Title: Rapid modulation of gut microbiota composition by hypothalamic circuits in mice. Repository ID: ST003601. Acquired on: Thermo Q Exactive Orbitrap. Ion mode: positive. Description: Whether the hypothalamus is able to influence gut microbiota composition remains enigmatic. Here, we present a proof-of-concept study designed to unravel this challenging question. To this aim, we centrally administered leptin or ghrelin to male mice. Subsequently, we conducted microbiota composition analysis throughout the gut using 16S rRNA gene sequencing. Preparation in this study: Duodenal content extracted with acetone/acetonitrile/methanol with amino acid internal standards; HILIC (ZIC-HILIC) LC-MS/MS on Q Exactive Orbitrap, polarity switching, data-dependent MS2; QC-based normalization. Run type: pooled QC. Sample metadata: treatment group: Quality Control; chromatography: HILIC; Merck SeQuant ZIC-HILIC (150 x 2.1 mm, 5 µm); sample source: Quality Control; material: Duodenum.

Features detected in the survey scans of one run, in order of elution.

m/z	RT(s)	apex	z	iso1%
178.123	259	5.5e4	-	-
184.108	259	5.3e4	-	-
81.064	259	5.0e4	-	-
239.139	259	3.0e4	-	-
224.128	259	2.3e4	-	-
172.133	259	2.0e4	-	-
74.096	262	1.1e6	1	6
269.101	262	4.7e5	-	-
194.118	262	2.8e5	-	-
764.544	262	1.9e5	1	47
67.025	262	1.0e5	-	-
783.395	262	8.3e4	-	-
128.143	262	3.6e4	-	-
86.071	262	2.7e4	-	-
282.119	262	2.4e4	-	-
165.112	262	2.2e4	-	-
188.201	265	7.4e5	-	-
84.057	265	6.3e5	-	-
108.068	265	5.6e5	-	-
138.043	265	4.7e5	-	-
60.045	265	4.3e5	-	-
766.559	265	4.1e5	1	48
166.072	265	1.9e5	-	-
141.113	265	1.8e5	-	-
312.130	265	1.4e5	-	-
121.040	265	1.2e5	-	-
82.053	265	8.0e4	-	-
573.356	265	7.8e4	-	-
373.208	265	4.9e4	-	-
81.026	265	3.7e4	-	-
433.283	265	3.2e4	-	-
230.211	265	3.0e4	-	-
404.142	269	1.1e6	-	-
240.195	269	3.7e5	1	14
446.399	269	1.5e5	-	-
208.170	269	1.3e5	-	-
137.071	269	1.1e5	-	-
96.057	269	6.8e4	-	-
290.134	269	5.3e4	-	-
180.088	269	5.0e4	-	-
